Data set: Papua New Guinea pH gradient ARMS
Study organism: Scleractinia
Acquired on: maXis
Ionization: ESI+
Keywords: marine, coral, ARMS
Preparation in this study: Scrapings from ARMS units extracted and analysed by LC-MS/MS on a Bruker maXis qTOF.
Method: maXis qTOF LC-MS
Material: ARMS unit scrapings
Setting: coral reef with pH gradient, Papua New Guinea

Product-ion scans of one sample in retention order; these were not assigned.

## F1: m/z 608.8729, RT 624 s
336.939 100
200.957 90
226.960 59
404.927 48
265.974 42
516.973 20
401.960 19
221.975 18
269.977 18
388.868 17
379.933 17
504.889 17
268.962 16
311.077 16
325.118 16
158.966 16
249.174 15
576.933 15
539.331 15
497.364 14
420.908 14
135.014 14
259.095 14
337.934 14
446.911 14
544.420 14
164.925 13
402.938 13
472.915 13
578.895 13
530.252 12
538.935 12
583.905 12
606.506 12
270.985 11
448.916 11

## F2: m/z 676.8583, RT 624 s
336.939 100
404.929 94
200.957 43
472.918 37
226.958 35
158.966 34
265.963 26
362.948 20
540.904 18
385.942 17
446.907 17
430.932 16
566.919 15
583.001 14
197.978 14
363.940 13
294.941 13
447.921 13
674.515 13
431.947 13
232.914 12
674.340 12
586.013 12
405.929 12
366.911 11
611.393 11
636.909 11
242.940 10
337.961 10
499.222 10
325.154 10
379.929 10
399.223 10
607.148 10
469.948 10
502.910 10

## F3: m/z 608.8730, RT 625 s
336.927 100
200.951 89
404.909 41
226.950 36
265.965 32
430.919 23
216.926 21
469.912 20
472.909 20
338.223 17
179.105 17
197.990 15
213.146 14
430.973 13
362.938 13
129.988 12
527.319 12
243.941 11
267.967 11
270.001 11
363.954 11
223.131 11
268.939 11
308.984 11
379.918 10
605.882 10
606.464 10
174.943 10
249.160 10
598.888 10
277.184 9
294.931 9
515.903 9
164.922 9
266.960 9
270.989 9

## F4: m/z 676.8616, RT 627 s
336.927 100
404.915 94
265.962 53
226.954 48
200.953 41
472.907 38
270.980 33
362.927 28
650.891 21
430.913 19
541.994 18
268.933 17
333.217 17
402.928 17
227.967 17
362.183 17
220.930 16
675.035 16
474.899 16
608.899 16
583.879 15
243.953 15
350.928 15
401.928 15
646.896 15
327.883 14
447.900 14
242.926 14
333.955 14
446.896 14
515.870 13
650.850 13
294.942 13
385.855 13
381.318 12
543.102 12

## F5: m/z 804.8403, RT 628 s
226.950 100
362.926 44
498.923 33
430.913 25
634.865 24
566.888 22
777.815 22
502.970 20
597.891 19
702.861 19
537.893 18
541.889 18
394.882 18
739.420 18
242.924 17
584.906 17
603.095 17
158.967 16
624.771 16
667.847 16
771.147 16
447.913 15
603.823 15
566.943 15
464.901 14
433.366 14
472.891 14
598.855 13
671.901 13
681.837 13
770.856 13
310.906 13
401.931 13
462.867 13
473.917 13
568.893 12

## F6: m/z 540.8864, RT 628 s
200.953 100
226.950 32
129.988 19
265.953 18
142.934 16
277.189 14
201.941 13
419.687 11
134.999 11
421.238 11
198.119 10
202.955 10
90.976 9
240.912 9
446.338 9
362.927 9
336.916 9
379.053 8
495.287 8
539.274 8
158.967 8
538.383 8
315.679 8
228.958 8
385.176 8
242.925 7
379.921 6
286.979 6
539.320 6
203.128 4
175.944 3

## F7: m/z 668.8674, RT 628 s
226.950 100
430.913 55
362.925 53
336.918 21
666.308 17
634.918 15
393.284 15
142.940 14
264.938 14
341.156 14
381.300 14
566.879 14
294.937 13
158.959 12
275.128 12
515.877 12
560.922 12
327.921 12
405.927 12
666.382 12
498.908 11
634.855 11
420.883 11
604.346 11
242.927 11
667.311 11
243.942 11
627.261 10
227.951 10
326.154 10
464.871 10
533.104 10
396.872 10
666.655 9
362.969 9
477.185 9

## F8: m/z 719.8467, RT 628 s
226.949 100
242.930 27
243.938 22
362.927 21
310.922 21
200.956 20
336.931 18
379.913 18
556.834 17
265.960 16
294.946 15
431.916 15
352.893 14
626.818 13
227.953 13
401.943 12
380.927 12
469.929 11
696.802 11
502.930 11
311.914 11
606.354 11
598.845 11
717.489 11
307.938 10
396.884 10
677.500 10
450.928 10
530.873 10
447.900 10
531.877 10
383.113 10
430.910 10
228.032 10
537.925 10
462.880 9

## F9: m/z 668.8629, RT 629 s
226.948 100
430.908 92
362.919 58
158.960 34
265.954 27
666.588 27
228.960 19
666.712 19
294.935 19
360.192 18
398.922 18
325.067 18
566.884 18
558.790 17
296.022 17
430.955 17
243.928 17
192.914 16
530.883 16
434.897 16
533.458 16
552.396 16
650.856 16
270.969 15
643.803 15
227.950 15
307.115 14
337.918 14
393.890 14
517.129 14
363.926 13
488.807 13
336.921 13
431.901 13
462.995 13
651.867 13

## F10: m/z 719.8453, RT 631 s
226.948 100
404.905 51
158.964 31
652.296 31
430.914 27
236.989 26
362.926 23
351.048 22
379.914 22
312.913 20
469.927 20
243.939 20
393.903 20
265.961 19
290.981 19
447.888 18
200.961 18
242.849 18
159.962 17
651.475 17
351.142 17
107.966 17
532.846 17
209.082 16
231.053 16
294.934 16
498.898 16
227.954 15
705.036 15
242.936 15
378.908 15
652.456 15
443.001 14
514.876 14
650.444 14
337.237 14

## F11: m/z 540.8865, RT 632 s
200.951 100
265.960 30
242.927 27
129.986 22
336.926 20
194.086 16
135.004 15
174.936 15
158.963 14
239.964 14
215.233 14
407.211 14
453.293 13
230.928 13
162.938 13
226.948 13
538.428 12
497.268 11
443.080 10
339.008 9
379.963 9
151.967 9
201.949 8
539.343 8
297.758 6
479.243 5
311.032 4

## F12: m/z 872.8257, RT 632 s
226.952 100
158.962 41
430.913 19
666.828 18
498.901 17
242.914 16
667.996 14
667.841 14
393.297 13
528.897 13
661.305 12
404.913 12
462.847 12
227.953 11
294.942 11
733.284 11
587.536 11
265.966 11
362.923 10
692.824 10
693.904 10
801.334 10
635.888 10
443.902 10
566.884 10
603.182 10
734.901 10
459.893 10
532.974 10
718.826 10
785.392 10
500.918 10
601.194 9
836.649 9
838.822 9
735.824 9

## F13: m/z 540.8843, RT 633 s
200.948 100
226.948 45
158.960 30
265.963 28
173.074 18
476.326 18
129.139 17
197.972 16
159.966 15
198.948 15
538.360 15
158.984 14
381.188 14
539.351 14
208.207 13
503.315 13
201.954 13
181.080 12
496.352 12
539.280 12
203.998 12
239.957 12
252.883 12
242.929 11
311.174 11
436.866 11
228.954 10
412.260 10
132.982 10
403.051 10
524.496 9
488.064 8
495.266 8
359.864 7
473.043 7
198.785 5

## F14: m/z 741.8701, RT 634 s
336.922 100
265.960 46
404.911 45
226.946 42
268.937 33
430.915 26
200.952 24
294.939 23
469.927 18
443.933 17
337.988 15
736.468 15
680.534 15
369.873 14
268.978 14
362.925 14
197.969 13
226.805 13
294.172 13
401.938 13
381.281 13
637.853 13
334.944 12
403.930 12
582.844 12
676.837 12
687.884 12
147.931 12
243.941 12
528.899 12
338.918 12
447.892 12
585.479 12
382.304 12
604.054 11
651.867 11

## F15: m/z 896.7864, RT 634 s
226.949 100
362.923 40
294.947 29
760.826 28
826.678 27
626.843 26
430.912 25
893.902 22
624.844 21
709.780 19
556.872 19
702.846 18
761.833 18
158.959 18
90.973 16
608.889 15
624.809 15
420.896 15
242.929 14
488.851 14
498.882 14
566.858 14
634.888 14
554.986 14
625.857 14
636.843 14
761.778 14
771.832 14
271.153 13
488.882 13
762.890 13
499.901 13
352.891 13
422.903 13
437.178 13
627.890 13

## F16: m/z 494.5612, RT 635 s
494.563 100
158.959 26
321.201 17
226.946 17
236.101 16
167.108 15
220.943 15
190.866 14
216.935 13
491.285 13
295.119 11
318.801 11
492.296 11
357.144 10
447.274 9
217.918 8
364.277 7
421.289 7
492.600 5

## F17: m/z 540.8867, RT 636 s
200.950 100
158.963 29
197.984 13
184.876 12
129.986 11
123.048 11
378.913 10
473.388 10
228.955 10
421.912 9
205.121 9
356.859 9
525.365 9
242.936 9
135.008 8
265.963 8
320.963 8
502.479 8
107.966 8
269.947 8
539.301 8
132.983 8
254.895 8
270.974 8
339.148 8
202.989 7
456.303 7
190.051 7
498.414 7
226.945 7
473.345 6
159.967 6
253.106 5
252.872 5

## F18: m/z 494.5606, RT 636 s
494.562 100
158.962 27
210.033 16
226.951 14
242.285 13
357.130 12
492.262 11
307.951 11
316.783 11
425.184 11
265.962 10
406.248 10
433.332 10
218.922 9
491.304 9
421.344 9
433.266 9
305.971 8
384.200 8

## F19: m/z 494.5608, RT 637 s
494.567 100
226.955 13
273.791 9
158.979 8
492.574 8
371.161 7
209.083 7
158.963 6
476.480 6
161.065 6
311.256 6
176.074 6
160.800 6
161.136 6
334.224 6
363.783 5
492.296 5
244.940 4
270.318 4
362.922 3
278.946 3

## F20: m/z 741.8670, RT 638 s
200.950 100
226.950 87
336.925 73
404.917 40
362.924 33
401.936 32
472.906 30
265.966 28
294.944 24
579.900 20
399.102 19
331.222 18
311.930 18
266.968 17
333.951 16
382.290 16
540.895 16
227.955 15
267.971 15
431.278 15
498.915 15
301.222 15
607.358 15
223.122 14
514.902 14
447.919 14
558.868 14
696.864 14
739.408 14
420.897 14
242.924 13
402.932 13
366.894 13
506.420 13
702.855 13
719.851 13

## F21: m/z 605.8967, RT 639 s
200.950 100
226.951 61
265.964 52
158.958 33
362.919 21
316.960 21
540.361 21
437.195 19
336.918 18
354.911 18
197.975 17
327.268 16
161.187 15
216.922 15
140.032 15
201.954 15
603.434 15
302.894 14
603.511 14
262.268 13
471.179 13
603.424 13
96.909 13
242.929 13
377.195 12
493.358 12
129.989 11
306.144 11
379.925 11
401.273 11
604.349 11
266.972 11
310.919 11
268.943 8
604.396 8
228.951 7

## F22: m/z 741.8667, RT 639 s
226.952 100
200.947 62
472.901 29
158.963 27
265.966 26
333.944 26
404.915 26
430.907 26
503.917 24
336.928 23
362.924 21
268.933 19
336.839 18
498.895 17
585.474 17
447.905 16
540.895 16
311.924 15
475.083 15
446.919 15
475.404 15
586.925 15
400.902 14
647.925 14
538.221 14
221.120 14
582.887 14
388.888 13
420.884 13
354.896 13
405.851 13
432.935 13
106.948 12
420.193 12
514.890 12
574.837 12

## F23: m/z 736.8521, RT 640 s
226.949 100
430.916 37
227.947 21
362.927 20
498.893 18
158.962 16
702.867 14
363.932 12
294.945 10
413.276 10
651.864 10
566.878 10
338.929 9
427.076 9
671.630 9
615.545 9
463.042 9
671.171 9
370.961 8
242.921 8
336.930 8
398.906 8
663.844 8
265.967 8
163.112 8
666.724 8
334.143 7
337.934 7
465.203 7
640.814 7
671.476 7
401.945 7
665.430 7
464.903 7
566.813 7
733.832 7

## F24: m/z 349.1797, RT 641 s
349.182 100
230.053 15
213.003 13
277.113 13
129.985 12
150.124 12
226.041 11
347.157 5
330.251 4

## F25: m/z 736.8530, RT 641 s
226.951 100
362.923 78
430.914 65
498.901 32
702.871 31
566.885 30
394.879 21
425.875 20
598.836 19
465.241 16
311.014 16
657.081 16
546.806 16
158.959 15
634.886 15
348.265 15
465.898 15
551.933 15
289.158 14
466.207 14
532.966 14
728.787 14
627.880 14
467.523 14
605.894 14
294.937 13
540.880 13
499.202 13
532.851 13
599.484 13
702.936 13
365.058 12
363.921 12
228.958 12
568.899 12
731.848 12

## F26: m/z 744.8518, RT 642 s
226.953 100
336.928 81
404.908 64
200.950 51
362.921 47
158.962 29
401.940 29
266.962 28
430.917 27
472.893 24
289.171 23
265.961 21
294.939 19
736.382 19
343.937 18
333.986 18
333.131 18
516.979 17
693.822 17
741.538 17
340.135 17
337.938 16
379.915 15
634.630 15
311.929 15
407.288 15
275.118 15
270.978 14
263.185 14
405.921 14
431.917 14
439.883 14
476.325 14
713.513 14
498.882 14
442.860 14

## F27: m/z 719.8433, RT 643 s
226.950 100
362.921 41
378.904 31
404.919 27
379.917 23
717.567 21
132.983 19
243.939 18
680.430 18
242.940 17
265.958 16
423.238 16
239.962 16
609.819 15
651.445 14
336.927 14
311.946 14
200.954 12
472.876 12
655.413 12
106.948 11
310.918 11
653.484 11
158.967 11
472.907 11
409.154 11
571.345 11
605.899 11
193.848 11
363.280 11
430.912 10
434.776 10
434.896 10
455.284 10
649.430 10
187.135 10

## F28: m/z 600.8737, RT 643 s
226.951 100
430.918 47
158.962 27
362.925 22
294.937 20
431.930 17
519.875 17
151.130 17
200.949 16
585.397 13
531.249 13
447.891 13
129.998 12
498.904 12
210.206 11
265.953 11
259.912 11
123.097 10
597.458 10
416.383 10
258.026 9
432.923 9
462.172 9
378.921 9
597.536 9
228.958 9
385.200 9
434.357 9
502.484 9
395.055 9
430.979 8
566.894 8
522.205 8
587.889 8
327.842 8
394.894 8

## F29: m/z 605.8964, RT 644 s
200.950 100
265.961 64
226.949 39
336.931 20
268.964 17
175.957 17
249.108 16
602.533 16
242.924 16
264.919 15
323.131 15
177.942 14
298.305 13
298.907 13
129.992 12
352.893 12
230.965 11
556.843 11
374.922 11
603.374 11
416.201 11
216.910 11
268.934 11
294.940 10
287.158 10
193.120 9
266.989 9
366.950 9
378.937 9
158.962 9
197.974 9
266.960 9
447.908 9
498.904 9
334.167 9
603.427 8

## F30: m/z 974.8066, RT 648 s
430.914 100
634.881 64
566.895 53
226.950 37
362.931 33
498.898 21
499.909 19
702.856 17
294.947 16
567.902 13
438.219 12
770.858 11
431.930 10
673.452 10
495.598 10
652.992 10
129.986 10
524.897 9
270.987 9
839.886 9
316.886 8
496.560 8
364.928 8
567.471 8
704.864 8
773.682 8
498.295 8
556.469 8
570.847 8
907.812 8
363.929 8
367.239 8
706.869 8
469.923 7
587.895 7
701.129 7
